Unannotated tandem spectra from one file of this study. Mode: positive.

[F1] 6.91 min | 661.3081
mz,intensity
92.0279,73
191.0387,33
279.0393,100
393.0708,76
411.0813,39
661.3055,55

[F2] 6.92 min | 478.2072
mz,intensity
470.2198,29
478.2072,100

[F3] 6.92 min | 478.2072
mz,intensity
70.0656,35
116.0705,26
273.1483,21
460.1953,100

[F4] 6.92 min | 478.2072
mz,intensity
70.0656,39
92.0283,39
460.1944,100

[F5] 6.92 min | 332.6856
mz,intensity
332.6858,100

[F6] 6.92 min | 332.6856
mz,intensity
56.9655,44
92.0275,65
309.6687,100
310.1716,28
321.1787,36

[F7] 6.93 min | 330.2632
mz,intensity
252.2317,100
330.2617,68

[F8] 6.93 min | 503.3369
mz,intensity
92.0285,42
455.3170,100
503.3373,96

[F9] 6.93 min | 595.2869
mz,intensity
92.0244,49
92.0310,58
95.0857,53
109.1010,28
123.1164,32
261.0290,33
279.0388,80
321.0490,100
386.0739,40
525.1099,50
526.2586,28
595.2821,65

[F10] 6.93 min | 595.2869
mz,intensity
279.0390,51
303.0389,30
321.0491,100
525.1094,35
595.2878,98

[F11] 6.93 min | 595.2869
mz,intensity
321.0505,100
595.2889,70

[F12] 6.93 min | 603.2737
mz,intensity
187.0598,2
205.0703,8
349.1127,2
365.1053,2
367.1232,12
368.1264,2
396.0344,2
407.3667,16
408.3702,5
425.3771,18
426.3803,5
443.3876,6
444.3914,2
474.0484,3
529.1757,7
595.2869,100
595.7881,70
596.2896,26
596.7906,8
597.2871,3
598.2835,2
603.2737,18

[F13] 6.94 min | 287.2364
mz,intensity
269.2256,39
287.2365,100

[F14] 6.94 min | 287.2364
mz,intensity
287.2366,100

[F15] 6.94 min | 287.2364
mz,intensity
92.0287,57
287.2359,100

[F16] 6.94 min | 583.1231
mz,intensity
583.1226,100

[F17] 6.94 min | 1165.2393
mz,intensity
583.1222,100

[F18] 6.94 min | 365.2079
mz,intensity
330.1693,100
331.1734,17
333.1701,69
334.1734,12
337.1650,6
365.2079,74

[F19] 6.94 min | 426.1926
mz,intensity
330.1699,100
331.1734,17
333.1701,70
334.1734,12
337.1650,6
364.2106,9
365.2086,74
366.2110,15
367.2128,6
370.1624,36
371.1660,6
371.1991,16
373.2030,5
409.1887,10
411.1832,13
414.2276,64
415.2311,19
418.2224,8
426.1933,63

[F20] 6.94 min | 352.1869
mz,intensity
333.6930,74
334.1947,32
352.1870,100

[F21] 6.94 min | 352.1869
mz,intensity
79.0216,55
273.9261,100
291.9378,29
320.1678,68
323.9450,30
329.1694,39

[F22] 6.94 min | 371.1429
mz,intensity
371.1429,100

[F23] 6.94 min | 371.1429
mz,intensity
79.0219,8
92.0273,11
106.0653,23
184.0760,10
185.0841,12
186.0581,41
232.9286,15
250.9374,19
350.1664,9
371.1428,100

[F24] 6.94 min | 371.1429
mz,intensity
92.0275,13
106.0655,26
184.0763,14
185.0834,15
186.0583,47
232.9293,22
250.9397,26
371.1426,100

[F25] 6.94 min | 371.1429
mz,intensity
106.0653,22
184.0761,16
186.0583,47
232.9277,28
250.9392,23
310.9424,12
371.1429,100

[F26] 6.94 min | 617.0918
mz,intensity
92.0259,47
287.0549,100
617.0895,79

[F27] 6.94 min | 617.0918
mz,intensity
287.0543,74
617.0856,100

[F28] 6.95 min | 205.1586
mz,intensity
204.5794,51
205.1588,100

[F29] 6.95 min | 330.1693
mz,intensity
330.1693,100

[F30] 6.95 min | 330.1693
mz,intensity
79.0219,27
92.0291,34
109.0650,25
109.1015,25
165.0916,39
217.1223,76
245.1543,33
247.1698,30
275.1649,78
302.1778,25
303.1597,26
330.1703,100

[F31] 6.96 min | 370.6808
mz,intensity
351.1796,62
352.1870,100
353.1907,11
370.6808,86

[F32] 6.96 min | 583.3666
mz,intensity
333.6930,57
334.1947,25
351.1796,48
352.1870,77
353.1907,9
370.1738,8
370.6808,67
371.1801,34
371.6797,8
389.1746,42
583.3667,100

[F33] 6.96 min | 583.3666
mz,intensity
79.0217,100
92.0297,27

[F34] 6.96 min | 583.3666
mz,intensity
79.0216,100
92.0265,73

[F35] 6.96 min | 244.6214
mz,intensity
244.6214,100

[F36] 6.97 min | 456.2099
mz,intensity
79.0217,100
85.0288,11
237.0282,13
417.2024,17

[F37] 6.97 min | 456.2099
mz,intensity
79.0216,100
92.0266,25
417.2010,16

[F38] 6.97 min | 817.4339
mz,intensity
817.4320,100

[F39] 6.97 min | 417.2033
mz,intensity
417.2033,100

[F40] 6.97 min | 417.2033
mz,intensity
92.0288,100
111.1169,33
417.2023,45

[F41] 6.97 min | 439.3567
mz,intensity
203.1793,100
439.3527,71

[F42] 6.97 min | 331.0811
mz,intensity
331.0811,100

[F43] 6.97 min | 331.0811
mz,intensity
98.9841,12
316.0567,13
331.0810,100

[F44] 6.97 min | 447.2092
mz,intensity
263.1152,85
313.2375,57
348.2749,99
349.2785,20
447.2097,100

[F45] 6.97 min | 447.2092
mz,intensity
229.0751,37
369.1969,41
387.2050,100

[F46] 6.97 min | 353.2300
mz,intensity
353.2295,100

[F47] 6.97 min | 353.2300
mz,intensity
92.0282,42
353.2298,100

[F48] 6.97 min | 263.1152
mz,intensity
244.6214,100
263.1152,83

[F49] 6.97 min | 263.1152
mz,intensity
62.0190,53
79.0215,100
92.0290,30
152.9515,75
154.9662,35
170.9618,41
180.9842,32
198.9568,92

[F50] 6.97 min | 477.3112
mz,intensity
477.3118,100

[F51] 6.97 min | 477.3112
mz,intensity
365.1848,47
477.3094,100

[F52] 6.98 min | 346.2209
mz,intensity
55.0546,43
79.0213,65
83.0490,100
84.0524,31

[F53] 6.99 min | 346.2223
mz,intensity
92.0273,100
113.0598,32

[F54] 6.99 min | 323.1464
mz,intensity
251.1257,13
323.1461,100

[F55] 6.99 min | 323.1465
mz,intensity
323.1466,100

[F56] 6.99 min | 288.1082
mz,intensity
208.0986,4
227.0939,1
245.0858,4
247.1052,2
249.0997,1
257.0873,1
270.1160,3
277.1795,100
278.1828,19
279.1852,2
285.1844,1
288.1082,13

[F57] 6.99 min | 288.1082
mz,intensity
56.9654,12
79.0215,41
92.0283,7
134.9780,22
152.9891,39
207.0508,10
233.0854,9
242.0898,15
256.0874,26
265.0921,100

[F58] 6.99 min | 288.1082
mz,intensity
56.9653,19
79.0216,44
134.9783,28
152.9893,39
224.0801,10
242.0893,13
256.0873,24
265.0923,100

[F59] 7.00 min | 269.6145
mz,intensity
56.9654,100
69.0704,51
177.0484,50
212.0881,93
221.0934,78
247.0996,51

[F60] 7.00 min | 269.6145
mz,intensity
56.9654,55
246.5986,100
